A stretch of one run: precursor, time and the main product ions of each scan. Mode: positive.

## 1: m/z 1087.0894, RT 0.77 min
[120.0833,4],[166.0861,27],[167.0901,7],[307.0905,5],[762.1502,5],[922.0127,100],[922.1518,7],[923.0089,45],[924.0107,9]

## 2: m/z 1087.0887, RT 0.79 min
[120.0819,4],[165.0619,5],[166.0861,16],[725.1382,5],[878.1348,5],[922.0115,100],[923.0066,31],[923.8467,4],[924.0099,4]

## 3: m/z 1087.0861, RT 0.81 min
[116.0074,6],[120.0816,5],[166.0849,14],[167.0884,7],[188.0643,3],[210.0502,5],[291.0674,6],[401.1913,4],[596.2421,5],[800.2239,5],[922.0089,100],[922.2686,5],[923.0087,28],[923.4522,4]

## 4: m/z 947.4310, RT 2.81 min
[189.1159,10],[201.1214,12],[214.1242,10],[244.1259,17],[326.1075,12],[331.1526,11],[376.1936,19],[379.1374,11],[386.1602,10],[436.1854,12],[444.2016,11],[446.1855,11],[485.2284,11],[486.2580,11],[497.1901,11],[510.2423,10],[516.2657,15],[543.2316,12],[561.2863,11],[603.2965,10],[604.2924,12],[608.3505,11],[630.2792,16],[687.2775,13],[697.2910,10],[704.3300,11],[713.3264,18],[714.3076,12],[731.3123,23],[731.3304,22],[732.3276,14],[735.3365,11],[772.2649,10],[944.4536,10],[945.3953,10],[947.4303,100]

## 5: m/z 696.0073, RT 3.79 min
[120.0799,16],[147.0745,11],[212.1371,17],[226.1168,15],[230.1143,22],[230.1536,12],[231.1196,13],[234.1064,11],[244.1281,49],[245.1267,26],[269.1063,21],[270.1119,12],[314.1349,25],[323.1679,46],[331.1601,45],[332.1624,16],[341.1779,18],[343.1899,12],[352.2217,12],[366.1772,12],[367.2295,12],[397.2404,14],[428.2143,100],[429.2171,16],[440.2513,28],[451.2931,16],[471.2430,21],[486.2512,12],[487.2346,12],[488.2754,16],[490.2293,12],[493.2390,11],[553.2715,14],[678.3150,14],[686.4059,26],[694.4134,17]

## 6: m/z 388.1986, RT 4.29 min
[98.0585,41],[116.0673,21],[120.0817,57],[143.1615,23],[171.1472,100],[172.1547,24],[199.1396,34],[217.1324,21],[223.0942,25],[258.0291,19],[265.0488,20],[297.1439,20],[311.1432,20],[318.1155,28],[320.1452,29],[339.1449,19],[348.0838,29],[353.1521,23],[359.6591,30],[360.6758,31],[361.6651,25],[365.1039,25],[368.1720,19],[368.6706,66],[369.1729,37],[370.1749,27],[370.6675,29],[375.6506,37],[384.6612,25],[386.1524,20]

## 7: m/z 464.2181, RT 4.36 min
[86.0982,20],[115.0886,10],[116.0760,12],[168.0612,10],[226.1213,12],[229.1570,30],[231.1138,10],[239.1763,12],[247.1177,11],[254.1514,10],[273.0783,12],[279.1662,10],[293.6890,15],[308.1402,13],[312.1944,11],[317.1382,12],[332.1775,11],[342.0062,13],[347.1663,11],[355.2003,11],[358.1471,37],[359.1489,10],[360.2196,10],[402.2065,20],[403.1473,10],[406.6850,11],[407.6753,100],[408.1795,73],[408.6760,34],[409.1692,13],[409.6826,11],[414.6824,11],[415.2015,12],[446.3119,11],[454.1702,12],[464.2175,64]

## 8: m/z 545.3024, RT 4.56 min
[116.0706,14],[120.0821,8],[127.0881,27],[136.0737,18],[155.0820,14],[173.1288,61],[174.1319,15],[200.1382,9],[201.1225,100],[202.1256,12],[203.1291,8],[217.1343,16],[223.1113,9],[229.1536,76],[230.1537,14],[233.1288,9],[245.1264,28],[255.1693,16],[261.1584,7],[286.1761,27],[287.1777,7],[297.7535,7],[298.1788,7],[300.1911,41],[301.1924,10],[302.1972,8],[337.2161,10],[360.1884,8],[371.2135,8],[383.2261,78],[384.2306,14],[399.1996,20],[408.1905,17],[463.2577,17],[530.2999,13],[545.2952,9]

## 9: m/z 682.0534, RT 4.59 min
[86.0969,8],[169.1478,8],[173.1238,7],[197.1297,9],[205.0991,7],[225.8850,8],[228.1254,8],[229.1508,26],[230.1113,25],[244.1352,8],[263.1370,22],[267.1028,7],[296.1923,9],[301.1530,11],[360.1925,100],[361.1935,26],[362.1915,7],[408.7519,7],[409.2464,10],[413.2576,8],[421.2437,7],[425.2530,7],[428.2177,7],[453.2481,17],[489.2743,7],[516.8048,7],[523.2648,10],[523.7819,7],[542.6013,8],[614.7019,7],[625.3556,10],[653.3639,17],[654.3541,16],[654.4503,7],[673.9054,8],[679.8574,15]

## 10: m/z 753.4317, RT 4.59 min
[87.8843,19],[186.8130,22],[229.0992,19],[229.1539,88],[230.1523,55],[245.1118,63],[245.1337,21],[308.1993,18],[310.2128,19],[326.1794,18],[330.1189,22],[338.1307,44],[360.1914,100],[360.2414,19],[361.1998,32],[367.2484,23],[383.2282,30],[396.3086,19],[409.2041,19],[410.2108,19],[415.1956,19],[437.1992,22],[437.2698,20],[455.2635,30],[460.2653,20],[510.7431,19],[522.2938,20],[538.3218,18],[550.2834,53],[551.2785,30],[607.2941,20],[607.3557,19],[638.3560,20],[649.2256,22],[653.1621,20],[686.4124,25]

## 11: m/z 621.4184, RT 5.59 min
[80.9471,12],[131.0034,12],[149.0137,12],[190.0795,9],[283.1460,13],[299.9184,9],[334.0277,9],[336.0107,16],[346.9834,9],[349.9669,9],[352.2951,12],[354.9268,11],[367.9993,10],[372.0412,9],[387.8263,12],[393.9812,9],[394.9999,11],[406.8733,13],[408.0410,9],[435.6917,12],[436.1483,18],[442.9960,10],[452.8196,12],[477.2048,9],[477.9931,10],[480.8334,8],[487.2187,8],[492.0089,11],[494.0040,12],[499.1825,13],[501.1876,9],[503.0407,10],[512.7128,9],[512.9919,12],[561.1029,16],[621.4175,100]

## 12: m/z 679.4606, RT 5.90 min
[99.9853,6],[120.0851,6],[131.0079,9],[132.0041,6],[151.0010,7],[166.9766,6],[176.0632,6],[180.0394,13],[214.1242,6],[243.0222,6],[245.1278,9],[312.2574,8],[349.1343,7],[361.1519,6],[361.4467,10],[362.9903,6],[368.1823,8],[388.9036,8],[391.9084,7],[396.0673,8],[421.0042,7],[433.1269,8],[472.8375,6],[479.0217,7],[486.9949,8],[492.7057,7],[496.0118,6],[504.0354,6],[504.1737,9],[524.0736,7],[546.9489,5],[576.9789,6],[587.0789,6],[629.0582,6],[672.2344,7],[679.4598,100]

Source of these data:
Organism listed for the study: Homo sapiens
Mass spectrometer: maXis
Preparation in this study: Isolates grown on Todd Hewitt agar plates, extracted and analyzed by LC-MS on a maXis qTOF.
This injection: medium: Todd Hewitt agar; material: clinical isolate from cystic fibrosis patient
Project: CF Strains Todd Hewitt Agar
Tags: Cystic fibrosis, bacterial isolates
Repository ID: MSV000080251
